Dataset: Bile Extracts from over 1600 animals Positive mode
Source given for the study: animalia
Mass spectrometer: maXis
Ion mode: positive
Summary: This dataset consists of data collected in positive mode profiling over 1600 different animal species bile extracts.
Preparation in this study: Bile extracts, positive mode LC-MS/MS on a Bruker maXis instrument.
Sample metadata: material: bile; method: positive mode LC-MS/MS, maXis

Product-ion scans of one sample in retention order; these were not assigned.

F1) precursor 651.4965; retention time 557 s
strong (>30%): 651.4949 589.4222 450.2185
medium (5-30%): 649.4845 590.4271 472.3226 471.3190 452.2223 451.2217 373.2104 371.2500 246.1838
weak (<5%): 649.3704 648.4863 591.4260 589.3143 538.3870 532.3312 531.3737 473.3321 454.2318 453.2170 452.1818 419.1774 394.1533 374.2178 355.2866 271.1717 269.1574 177.0478

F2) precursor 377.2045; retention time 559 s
strong (>30%): 377.2029 321.1419 277.1143 221.0521
medium (5-30%): 322.1442 203.0408 146.9798 141.0865
weak (<5%): 375.3439 375.3096 375.2062 358.3001 323.1490 321.0728 279.1164 278.1210 277.0639 272.2180 223.0505 222.0538 177.0263 173.1025 148.9872 141.0650 111.0542

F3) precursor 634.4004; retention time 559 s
strong (>30%): 452.2171 450.2173
medium (5-30%): 453.2184 451.2207 246.1840
weak (<5%): 247.1871

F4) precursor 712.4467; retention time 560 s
strong (>30%): 712.4476 510.2742 450.2180
medium (5-30%): 656.3847 601.3264 600.3211 511.2800 508.2610 452.2198 451.2207 438.2174 275.2350 246.1828
weak (<5%): 658.3864 657.3892 602.3212 544.2538 453.2225 440.2086 439.2206 422.2161 421.2324 205.0384

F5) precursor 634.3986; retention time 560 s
strong (>30%): 452.2151 450.2165
medium (5-30%): 453.2155 451.2190 327.1912 246.1844
weak (<5%): 632.4886 631.4860 575.3674 450.0897 413.3238 381.1351 380.1415 379.1284 247.1875 238.0974 205.0392 204.0568 177.0459 176.1062

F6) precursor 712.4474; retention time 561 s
strong (>30%): 712.4470 600.3210 510.2744 450.2171
medium (5-30%): 658.3818 657.3904 656.3865 603.3264 602.3226 601.3251 544.2594 508.2603 488.1970 453.2226 452.2185 451.2221 440.2149 438.2184 422.2222 275.2350 246.1831
weak (<5%): 659.3849 546.2582 545.2607 511.2790 509.2635 441.2191 439.2176 432.2074 424.2205 423.2228 421.2305 338.0917 276.2389 219.1746 205.0399

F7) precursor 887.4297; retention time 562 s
strong (>30%): 887.4288 450.2186
medium (5-30%): 510.2765 466.2160 453.2198 452.2150 451.2224 422.2366 421.2327
weak (<5%): 885.6588 885.6058 885.5589 884.6606 884.6165 884.4101 883.6450 831.5891 830.5820 813.5636 812.5710 812.5245 774.5123 727.5451 708.4957 685.3698 684.3669 526.2716 512.2686 454.2331 365.2462 284.1569 246.1808 233.1838 232.1775 231.1684 219.1703

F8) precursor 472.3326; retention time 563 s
strong (>30%): 268.2980 205.0401
medium (5-30%): 269.3018 217.0396 207.0368 187.0291 170.0712 169.0633
weak (<5%): 472.3310 444.3382 206.0439 189.0280 177.0449 152.0605 141.0669

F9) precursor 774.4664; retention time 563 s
strong (>30%): 774.4665 662.3392 452.2166 451.2237 450.2175 421.2303
medium (5-30%): 772.5098 771.5714 770.5760 670.3796 669.3872 668.3873 665.3414 664.3400 663.3422 557.2626 556.2619 550.2168 464.3500 453.2174 440.2139 439.2216 438.2159 432.2084 422.2298 378.2079 377.2052 346.2380 338.2556 337.2509 321.1425 246.1835 231.1725 184.0726 161.0961 119.0833

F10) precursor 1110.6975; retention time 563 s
strong (>30%): 714.4475 713.4531 712.4495
medium (5-30%): 715.4518 657.3851 656.3824 602.3141 601.3290 600.3250 450.2162 400.2533 399.2485 299.1607 199.0705
weak (<5%): 716.4567 658.3870 603.3275 452.2241 451.2267 438.2183 421.2279 275.2345

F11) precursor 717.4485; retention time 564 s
strong (>30%): 512.2734 511.2780 510.2752
medium (5-30%): 715.4557 714.4537 602.3230 513.2762 452.2159 352.2617 246.1840
weak (<5%): 717.4580 713.4570 659.3900 658.3882 603.3245 453.2209 451.2235 450.2186 440.2151 367.2622 311.1988 275.2365 247.1866

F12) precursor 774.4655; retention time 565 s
strong (>30%): 774.4659 662.3393 452.2200 450.2176 421.2318 377.2056
medium (5-30%): 772.5071 771.5750 770.5720 670.3920 669.3867 668.3831 665.3439 664.3412 663.3419 558.2632 556.2646 550.2146 464.3515 453.2216 451.2216 440.2210 439.2202 438.2194 422.2294 378.2059 346.2330 338.2544 337.2500 321.1422 246.1832 231.1732 184.0721 161.0946 146.9809 119.0836
